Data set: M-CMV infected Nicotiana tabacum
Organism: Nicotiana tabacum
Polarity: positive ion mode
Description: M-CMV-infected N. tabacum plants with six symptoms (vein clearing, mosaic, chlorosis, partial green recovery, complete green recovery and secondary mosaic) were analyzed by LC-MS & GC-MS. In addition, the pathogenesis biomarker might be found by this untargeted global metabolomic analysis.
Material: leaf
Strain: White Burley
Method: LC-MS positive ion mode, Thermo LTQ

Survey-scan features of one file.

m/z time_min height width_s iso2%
408.6 0.58 2.7e4 7 -
908.6 0.58 2.5e4 4 -
502.2 0.58 2.3e4 2 -
268.0 0.58 2.1e4 5 -
767.7 0.58 2.0e4 5 -
799.5 0.58 1.9e4 4 -
636.8 0.58 1.8e4 6 -
800.1 0.58 1.7e4 2 -
895.5 0.58 1.7e4 6 -
807.3 0.58 1.7e4 4 -
623.6 0.58 1.5e4 3 -
384.6 0.58 1.5e4 7 -
252.8 0.59 6.4e4 7 -
364.6 0.59 6.3e4 5 -
475.1 0.59 5.7e4 6 -
348.7 0.59 5.6e4 5 -
379.8 0.59 5.4e4 5 -
417.1 0.59 4.3e4 6 -
429.2 0.59 4.2e4 3 -
514.1 0.59 4.1e4 5 -
403.7 0.59 4.1e4 5 -
430.8 0.59 4.0e4 2 -
474.0 0.59 3.9e4 4 -
634.2 0.59 3.4e4 4 -
517.4 0.59 3.3e4 5 -
576.0 0.59 3.2e4 4 -
804.1 0.59 2.9e4 7 -
789.9 0.59 2.8e4 4 -
587.3 0.59 2.6e4 4 -
126.0 0.59 2.5e4 7 -
620.3 0.59 2.5e4 3 -
592.1 0.59 2.4e4 5 -
410.8 0.59 2.4e4 4 -
391.8 0.59 2.3e4 3 -
584.9 0.59 2.2e4 3 -
174.0 0.59 2.2e4 6 -
757.7 0.59 2.1e4 4 -
648.1 0.59 1.8e4 4 -
422.2 0.59 1.8e4 3 -
700.2 0.59 1.8e4 3 -
995.7 0.59 1.7e4 7 -
675.2 0.59 1.5e4 4 -
348.4 0.59 6.1e4 6 -
573.1 0.59 6.0e4 2 -
661.0 0.59 4.2e4 3 -
585.3 0.59 4.1e4 3 -
648.7 0.59 3.2e4 3 -
591.0 0.59 3.1e4 7 -
306.8 0.59 3.1e4 3 -
594.4 0.59 3.0e4 6 -
468.7 0.59 3.0e4 3 -
538.0 0.59 2.9e4 5 -
492.7 0.59 2.9e4 6 -
764.4 0.59 2.8e4 3 -
638.5 0.59 2.8e4 6 -
444.1 0.59 2.6e4 6 -
745.1 0.59 2.6e4 5 -
598.9 0.59 2.5e4 5 -
540.8 0.59 2.5e4 5 -
674.6 0.59 2.5e4 4 -
892.5 0.59 2.5e4 4 -
539.0 0.59 2.4e4 6 -
605.8 0.59 2.4e4 5 -
601.7 0.59 2.4e4 2 -
747.4 0.59 2.3e4 6 -
556.8 0.59 2.2e4 3 -
508.9 0.59 2.2e4 5 -
665.7 0.59 2.1e4 9 -
933.0 0.59 2.1e4 4 -
370.2 0.59 2.1e4 3 -
924.4 0.59 1.9e4 5 -
433.7 0.59 1.9e4 3 -
592.9 0.59 1.9e4 6 -
970.7 0.59 1.8e4 5 -
266.8 0.59 1.6e4 2 -
494.7 0.59 1.5e4 3 -
289.7 0.59 1.2e4 4 -
723.1 0.59 1.2e4 5 -
443.1 0.60 4.7e4 6 -
253.8 0.60 3.7e4 3 -
597.0 0.60 3.5e4 2 -
432.4 0.60 3.0e4 3 -
668.6 0.60 3.0e4 6 -
603.2 0.60 2.9e4 3 -
495.7 0.60 2.7e4 2 -
547.1 0.60 2.6e4 3 -
904.7 0.60 2.3e4 3 -
790.3 0.60 2.2e4 7 -
730.2 0.60 2.0e4 3 -
304.1 0.60 1.8e4 2 -
303.1 0.60 1.6e4 3 -
413.2 0.60 1.4e4 4 -
300.9 0.61 4.2e4 2 -
703.0 0.61 4.0e4 6 -
317.3 0.61 3.9e4 3 -
580.9 0.61 3.6e4 2 -
698.8 0.61 3.0e4 3 -
284.7 0.61 2.9e4 2 -
810.6 0.61 2.8e4 3 -
300.2 0.61 2.6e4 2 -
